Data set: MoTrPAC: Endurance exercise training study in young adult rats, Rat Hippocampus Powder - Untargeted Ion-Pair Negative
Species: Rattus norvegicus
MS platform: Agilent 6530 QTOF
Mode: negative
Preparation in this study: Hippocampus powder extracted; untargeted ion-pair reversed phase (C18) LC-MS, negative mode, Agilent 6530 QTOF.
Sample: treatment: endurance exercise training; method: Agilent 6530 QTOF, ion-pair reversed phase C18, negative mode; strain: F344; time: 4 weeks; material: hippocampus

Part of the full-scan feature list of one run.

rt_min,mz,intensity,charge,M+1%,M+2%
1.13,1074.434,3.3e3,-,-,-
1.13,536.954,3.3e3,-,-,-
1.13,999.912,3.2e3,-,-,-
1.13,1181.411,3.1e3,-,-,-
1.13,998.913,3.0e3,-,-,-
1.13,1189.017,2.8e3,-,-,-
1.13,1033.427,2.8e3,2,120,-
1.13,1096.900,2.6e3,-,-,-
1.13,1106.447,2.6e3,-,-,-
1.13,1048.964,2.6e3,-,-,-
1.13,799.034,2.5e3,-,-,-
1.13,1163.431,2.5e3,-,-,-
1.13,650.913,2.5e3,-,-,-
1.13,1049.952,2.5e3,-,-,-
1.13,748.892,2.3e3,-,-,-
1.13,1148.447,2.3e3,-,-,-
1.13,701.057,2.3e3,-,-,-
1.13,813.049,2.2e3,-,-,-
1.13,966.886,2.0e3,-,-,-
1.13,1065.449,1.9e3,-,-,-
1.13,979.017,1.8e3,-,-,-
1.13,1192.902,1.8e3,-,-,-
1.13,1017.453,1.7e3,2,130,-
1.13,1042.415,1.6e3,-,-,-
1.15,405.026,3.3e3,-,-,-
1.15,1196.435,2.8e3,2,153,-
1.15,950.915,2.7e3,-,-,-
1.15,992.427,2.6e3,-,-,-
1.15,1181.957,1.6e3,-,-,-
1.15,1140.455,1.5e3,-,-,-
1.17,1000.949,2.3e3,-,-,-
1.23,316.118,3.3e3,-,-,-
1.23,544.083,3.0e3,-,-,-
1.23,573.219,2.2e3,-,-,-
1.23,361.139,2.1e3,-,-,-
1.25,794.110,2.9e3,-,-,-
1.25,596.164,2.3e3,-,-,-
1.25,778.139,1.9e3,-,-,-
1.25,537.007,1.7e3,-,-,-
1.27,459.141,2.6e3,-,-,-
1.28,374.037,4.7e3,-,-,-
1.28,464.080,1.4e3,-,-,-
1.28,993.306,1.2e3,-,-,-
1.30,727.229,2.7e3,-,-,-
1.30,1031.399,2.3e3,-,-,-
1.30,364.092,2.1e3,-,-,-
1.30,664.303,1.3e3,-,-,-
1.32,1073.395,3.8e3,1,39,-
1.32,470.133,2.4e3,-,-,-
1.32,466.124,2.3e3,-,-,-
1.32,863.341,1.9e3,-,-,-
1.32,1057.418,1.3e3,-,-,-
1.32,988.352,1.3e3,-,-,-
1.32,1125.479,1.3e3,-,-,-
1.32,738.328,1.1e3,-,-,-
1.32,81.953,1.0e3,-,-,-
1.33,388.160,3.2e3,-,-,-
1.33,669.341,2.8e3,-,-,-
1.33,276.131,2.7e3,-,-,-
1.33,407.202,2.7e3,-,-,-
1.33,1194.615,1.8e3,-,-,-
1.33,869.395,1.4e3,-,-,-
1.33,538.269,1.3e3,-,-,-
1.33,994.410,1.2e3,-,-,-
1.35,1079.449,2.4e3,1,59,-
1.35,686.236,1.6e3,-,-,-
1.35,472.178,1.2e3,-,-,-
1.35,533.141,9.6e2,-,-,-
1.37,1045.009,4.7e3,1,19,-
1.37,277.059,1.9e3,-,-,-
1.37,283.114,1.7e3,-,-,-
1.37,796.283,1.7e3,-,-,-
1.37,670.267,1.6e3,-,-,-
1.38,313.128,3.3e3,-,-,-
1.40,847.354,4.3e3,-,-,-
1.40,307.073,4.1e3,-,-,-
1.40,716.286,3.9e3,-,-,-
1.42,265.027,3.4e3,-,-,-
1.42,448.094,3.3e3,-,-,-
1.42,909.301,3.2e3,-,-,-
1.42,768.283,3.0e3,-,-,-
1.42,454.146,3.0e3,-,-,-
1.42,543.169,2.4e3,-,-,-
1.42,684.190,2.1e3,-,-,-
1.42,861.201,1.3e3,-,-,-
1.42,397.114,1.2e3,-,-,-
1.42,748.218,1.2e3,-,-,-
1.42,895.259,1.1e3,-,-,-
1.43,867.255,4.3e3,-,-,-
1.43,78.960,4.1e3,-,-,-
1.43,422.050,3.9e3,-,-,-
1.43,835.159,3.6e3,-,-,-
1.43,1008.271,2.9e3,-,-,-
1.43,553.121,2.8e3,-,-,-
1.43,1050.319,2.4e3,-,-,-
1.43,617.149,2.3e3,-,-,-
1.43,857.139,2.1e3,-,-,-
1.43,506.144,2.1e3,-,-,-
1.43,1171.272,1.9e3,-,-,-
1.43,1030.250,1.6e3,1,65,-
1.43,1102.316,1.6e3,-,-,-
1.43,961.296,1.4e3,-,-,-
1.43,879.284,1.3e3,-,-,-
1.43,931.283,1.1e3,-,-,-
1.43,957.205,1.1e3,-,-,-
1.45,1018.224,4.3e3,-,-,-
1.45,1060.270,3.7e3,1,25,-
1.45,694.139,3.1e3,-,-,-
1.45,899.187,3.0e3,1,21,-
1.45,758.167,2.7e3,-,-,-
1.45,915.158,2.3e3,-,-,-
1.45,998.158,2.2e3,-,-,-
1.45,774.140,2.0e3,-,-,-
1.45,1159.244,2.0e3,-,-,-
1.45,242.080,1.9e3,-,-,-
1.45,976.179,1.7e3,-,-,-
1.45,941.235,1.4e3,-,-,-
1.45,732.092,1.2e3,-,-,-
1.45,566.163,1.1e3,-,-,-
1.45,116.072,1.1e3,-,-,-
1.45,1036.111,1.1e3,-,-,-
1.45,1155.148,1.0e3,-,-,-
1.47,1040.204,2.4e3,1,31,-
1.47,1181.223,2.1e3,-,-,-
1.47,1056.176,2.0e3,-,-,-
1.47,1082.251,1.6e3,-,-,-
1.47,1062.187,1.5e3,-,-,-
1.47,1197.198,1.4e3,1,44,-
1.47,1139.178,1.2e3,1,68,-
1.47,1078.159,1.2e3,-,-,-
1.47,1020.137,9.7e2,-,-,-
1.48,830.230,1.7e3,1,31,-
1.48,1134.250,1.4e3,-,-,-
1.48,802.057,1.2e3,-,-,-
1.50,647.163,4.4e3,1,24,-
1.50,1070.220,4.2e3,1,35,-
1.50,784.088,3.4e3,1,19,-
1.50,314.028,3.3e3,1,17,-
1.50,643.070,2.6e3,-,-,-
1.50,971.247,2.3e3,1,35,-
1.50,806.070,1.6e3,-,-,-
1.50,1130.153,1.5e3,-,-,-
1.50,943.076,1.4e3,-,-,-
1.50,989.134,1.2e3,-,-,-
1.50,425.148,1.2e3,-,-,-
1.50,656.123,1.1e3,-,-,-
1.50,173.010,1.1e3,-,-,-
1.50,689.210,1.0e3,-,-,-
1.50,973.165,1.0e3,-,-,-
1.52,746.136,3.9e3,1,23,-
1.52,1092.202,3.2e3,1,30,-
1.52,951.183,3.1e3,1,25,-
1.52,810.164,2.4e3,1,25,-
1.52,967.154,2.1e3,-,-,-
1.52,1112.266,2.0e3,1,40,-
1.52,1108.171,1.9e3,-,-,-
1.52,466.012,1.5e3,-,-,-
1.52,59.014,1.4e3,-,-,-
1.52,901.026,1.3e3,-,-,-
1.52,477.970,1.1e3,-,-,-
1.52,1148.120,1.1e3,-,-,-
1.52,332.039,9.7e2,-,-,-
1.53,174.041,2.7e3,-,-,-
1.53,669.144,1.3e3,-,-,-
1.53,1114.180,1.1e3,-,-,-
1.53,1089.107,1.0e3,-,-,-
1.55,1191.174,4.7e3,1,30,-
1.55,909.136,4.7e3,1,28,-
1.55,627.098,4.3e3,1,16,-
1.55,1072.137,2.0e3,-,-,-
1.55,846.109,2.0e3,-,-,-
1.55,826.135,1.4e3,-,-,-
1.55,965.057,1.3e3,-,-,-
1.55,868.091,1.0e3,-,-,-
1.57,1169.190,4.5e3,1,35,17
1.57,601.021,3.4e3,-,-,-
1.57,585.051,3.4e3,-,-,-
1.57,947.088,3.0e3,-,-,-
1.57,931.118,2.0e3,-,-,-
1.58,303.013,3.9e3,1,19,-
1.58,1149.127,3.9e3,1,35,15
1.58,986.126,3.9e3,-,-,-
1.58,460.005,3.6e3,-,-,-
1.58,883.059,3.5e3,1,25,-
1.58,925.107,3.4e3,1,26,22
1.58,1127.144,3.1e3,-,-,-
1.58,1088.106,2.5e3,-,-,-
1.58,563.069,2.1e3,-,-,-
1.58,318.988,1.8e3,-,-,-
1.58,486.078,1.5e3,-,-,-
1.58,1104.076,1.4e3,-,-,-
1.58,1106.078,1.4e3,1,51,-
1.60,1008.107,3.8e3,1,25,-
1.60,1066.124,3.1e3,1,39,33
1.60,1024.078,2.4e3,1,30,-
1.60,1171.109,2.3e3,1,30,-
1.60,760.007,1.1e3,-,-,-
1.62,867.089,4.7e3,-,-,-
1.62,742.040,4.3e3,1,17,-
1.62,726.070,4.0e3,-,-,-
1.62,764.023,3.0e3,1,22,-
1.62,905.041,3.0e3,1,23,-
1.62,1165.098,2.8e3,1,35,-
1.62,748.052,2.2e3,-,-,-
1.62,318.986,1.7e3,-,-,-
1.62,1110.089,1.5e3,-,-,-
1.62,1084.092,1.3e3,-,-,-
1.62,921.012,1.1e3,-,-,-
1.62,1042.045,1.0e3,-,-,-
1.63,1046.060,2.7e3,-,-,-
1.63,1187.078,2.5e3,1,35,-
1.63,889.071,2.3e3,-,-,-
1.63,1030.090,2.0e3,1,52,-
1.63,982.020,1.3e3,-,-,-
1.63,1064.027,1.3e3,1,46,52
1.63,923.009,1.3e3,-,-,-
1.63,1094.119,1.2e3,-,-,-
1.63,987.122,1.1e3,-,-,-
1.63,779.993,1.0e3,-,-,-
1.63,562.072,9.9e2,-,-,-
1.65,982.993,1.9e3,-,-,-
1.65,790.100,1.8e3,-,-,-
1.65,786.003,1.7e3,-,-,-
1.65,1068.040,1.6e3,-,-,-
1.65,911.053,1.3e3,-,-,-
1.65,807.986,1.3e3,-,-,-
1.65,1052.071,1.2e3,-,-,-
1.65,824.043,1.2e3,-,-,-
1.65,649.081,1.2e3,-,-,-
1.65,1086.010,1.2e3,-,-,-
1.65,1062.028,1.1e3,-,-,-
1.65,781.988,1.0e3,-,-,-
1.65,948.087,9.9e2,1,61,-
1.67,239.938,3.0e3,-,-,-
1.67,466.014,2.4e3,-,-,-
1.67,969.069,1.7e3,-,-,-
1.67,949.006,1.5e3,-,-,-
1.67,1090.024,1.4e3,-,-,-
1.67,1084.012,1.3e3,-,-,-
1.67,801.975,1.2e3,-,-,-
1.67,1193.092,1.0e3,-,-,-
1.67,1073.139,1.0e3,1,51,-
1.68,623.004,2.6e3,-,-,-
1.68,927.024,2.2e3,-,-,-
1.68,607.033,2.0e3,-,-,-
1.68,383.097,1.9e3,-,-,-
1.68,400.985,1.6e3,-,-,-
1.68,481.988,1.4e3,-,-,-
1.68,644.985,1.0e3,-,-,-
1.68,665.051,1.0e3,-,-,-
1.68,1144.028,1.0e3,-,-,-
1.68,1105.995,1.0e3,-,-,-
1.68,770.034,9.8e2,-,-,-
1.70,1033.985,1.0e3,-,-,-
1.70,823.957,9.7e2,-,-,-
1.73,955.975,1.5e3,-,-,-
1.77,111.021,2.3e3,-,-,-
1.77,243.063,2.1e3,-,-,-
1.77,311.045,1.0e3,-,-,-
1.77,222.082,1.0e3,-,-,-
1.78,148.044,1.9e3,-,-,-
1.78,491.018,1.4e3,-,-,-
1.78,375.135,1.1e3,-,-,-
1.80,470.038,1.1e3,-,-,-
1.80,495.039,1.1e3,-,-,-
1.80,395.062,1.0e3,-,-,-
1.80,488.010,1.0e3,-,-,-
1.80,477.068,1.0e3,-,-,-
1.82,124.008,3.3e3,-,-,-
1.82,230.047,2.0e3,-,-,-
1.82,319.077,1.6e3,-,-,-
1.82,114.935,1.1e3,-,-,-
1.82,117.929,1.1e3,-,-,-
1.83,388.036,1.2e3,-,-,-
1.85,61.990,1.3e3,-,-,-
1.85,570.018,1.1e3,-,-,-
1.87,146.967,1.3e3,-,-,-
1.87,306.033,1.0e3,-,-,-
1.87,563.995,1.0e3,-,-,-
1.88,217.003,2.2e3,-,-,-
1.88,143.992,1.5e3,-,-,-
1.90,532.929,1.2e3,-,-,-
1.90,1040.038,1.1e3,-,-,-
1.92,141.018,3.1e3,-,-,-
1.92,480.986,1.7e3,-,-,-
1.92,545.015,1.6e3,-,-,-
1.92,562.988,1.1e3,-,-,-
1.92,780.943,1.0e3,-,-,-
1.93,158.939,9.6e2,-,-,-
1.95,498.982,1.8e3,-,-,-
1.95,720.983,1.3e3,-,-,-
1.95,640.970,1.0e3,-,-,-
1.97,580.984,1.2e3,-,-,-
1.97,492.959,1.2e3,-,-,-
1.97,381.010,1.2e3,-,-,-
1.98,558.968,1.2e3,-,-,-
1.98,598.961,1.1e3,-,-,-
1.98,474.967,1.0e3,-,-,-
1.98,714.950,9.7e2,-,-,-
2.00,234.957,2.5e3,-,-,-
2.00,293.053,2.4e3,-,-,-
2.00,556.972,2.1e3,-,-,-
2.02,397.008,3.6e3,-,-,-
2.02,414.979,2.1e3,-,-,-
2.02,654.970,1.4e3,-,-,-
2.02,615.044,1.2e3,-,-,-
2.02,648.986,9.6e2,-,-,-
2.03,566.984,1.3e3,-,-,-
2.03,220.009,1.3e3,-,-,-
2.03,621.006,1.2e3,-,-,-
2.05,463.014,1.7e3,-,-,-
2.05,496.980,1.7e3,-,-,-
2.05,250.971,1.2e3,-,-,-
2.05,609.059,1.2e3,-,-,-
2.05,533.043,1.2e3,-,-,-
2.05,674.943,1.2e3,-,-,-
2.05,670.969,1.1e3,-,-,-
2.05,580.992,1.1e3,-,-,-
2.05,430.973,1.1e3,-,-,-
2.05,720.973,1.1e3,-,-,-
2.07,490.963,2.0e3,-,-,-
2.07,451.042,1.8e3,-,-,-
2.07,321.019,1.5e3,-,-,-
2.07,375.019,1.4e3,-,-,-
2.07,592.938,1.0e3,-,-,-
2.07,315.002,9.8e2,-,-,-
2.08,638.974,1.5e3,-,-,-
2.10,656.958,1.0e3,-,-,-
2.13,1051.944,1.1e3,-,-,-
2.17,338.056,1.0e3,-,-,-
2.17,497.150,9.9e2,-,-,-
2.18,491.131,2.8e3,-,-,-
2.18,415.146,1.3e3,-,-,-
2.18,513.118,1.2e3,-,-,-
2.20,180.066,3.6e3,-,-,-
2.20,491.138,2.6e3,-,-,-
2.20,486.221,2.1e3,-,-,-
2.20,333.144,2.0e3,-,-,-
2.20,250.952,1.7e3,-,-,-
2.20,562.206,1.7e3,-,-,-
2.20,409.130,1.7e3,-,-,-
2.20,639.298,1.1e3,-,-,-
2.22,325.041,2.5e3,-,-,-
2.22,480.203,1.8e3,-,-,-
2.22,568.225,1.6e3,-,-,-
2.22,304.103,1.4e3,-,-,-
2.22,236.004,1.4e3,-,-,-
2.22,517.136,1.1e3,-,-,-
2.22,354.084,1.0e3,-,-,-
2.22,644.210,9.7e2,-,-,-
2.23,452.083,2.1e3,-,-,-
2.23,546.044,1.4e3,-,-,-
2.23,524.266,9.6e2,-,-,-
2.25,470.056,1.6e3,-,-,-
2.25,705.135,1.3e3,-,-,-
2.25,458.102,1.1e3,-,-,-
2.27,955.971,1.3e3,-,-,-
2.28,616.091,1.3e3,-,-,-
2.30,534.085,2.2e3,-,-,-
2.30,552.056,1.8e3,-,-,-
2.30,982.993,1.1e3,-,-,-
2.30,610.070,1.1e3,-,-,-
2.30,480.984,1.0e3,-,-,-
2.30,1040.048,9.7e2,-,-,-
2.32,467.047,9.7e2,-,-,-
2.33,605.159,2.0e3,-,-,-
2.33,212.091,1.8e3,-,-,-
2.33,781.118,1.3e3,-,-,-
2.33,376.097,1.3e3,-,-,-
2.33,446.067,1.3e3,-,-,-
2.33,617.113,1.2e3,-,-,-
2.35,424.137,2.1e3,-,-,-
2.35,623.133,2.0e3,-,-,-
2.35,459.125,1.8e3,-,-,-
2.35,707.203,1.5e3,-,-,-
2.35,599.142,1.3e3,-,-,-
2.35,576.156,1.1e3,-,-,-
2.35,611.175,1.1e3,-,-,-
2.37,561.171,4.7e3,1,39,56
2.37,523.158,3.1e3,-,-,-
2.37,365.169,2.4e3,-,-,-
2.37,600.250,1.8e3,-,-,-
2.37,649.194,1.8e3,-,-,-
2.37,671.322,1.8e3,-,-,-
2.37,448.195,1.8e3,-,-,-
2.37,645.169,1.8e3,-,-,-
2.37,612.202,1.7e3,-,-,-
2.37,442.263,1.6e3,-,-,-
2.37,699.117,1.5e3,-,-,-
2.37,534.215,1.4e3,-,-,-
2.37,342.988,1.3e3,-,-,-
2.37,595.339,1.3e3,-,-,-
2.37,395.095,1.3e3,-,-,-
2.37,867.327,1.2e3,-,-,-
2.37,878.255,1.2e3,-,-,-
2.37,665.157,1.2e3,-,-,-
2.37,736.375,1.1e3,-,-,-
2.37,546.039,1.1e3,-,-,-
2.37,388.053,1.1e3,-,-,-
2.38,430.224,4.7e3,1,32,-
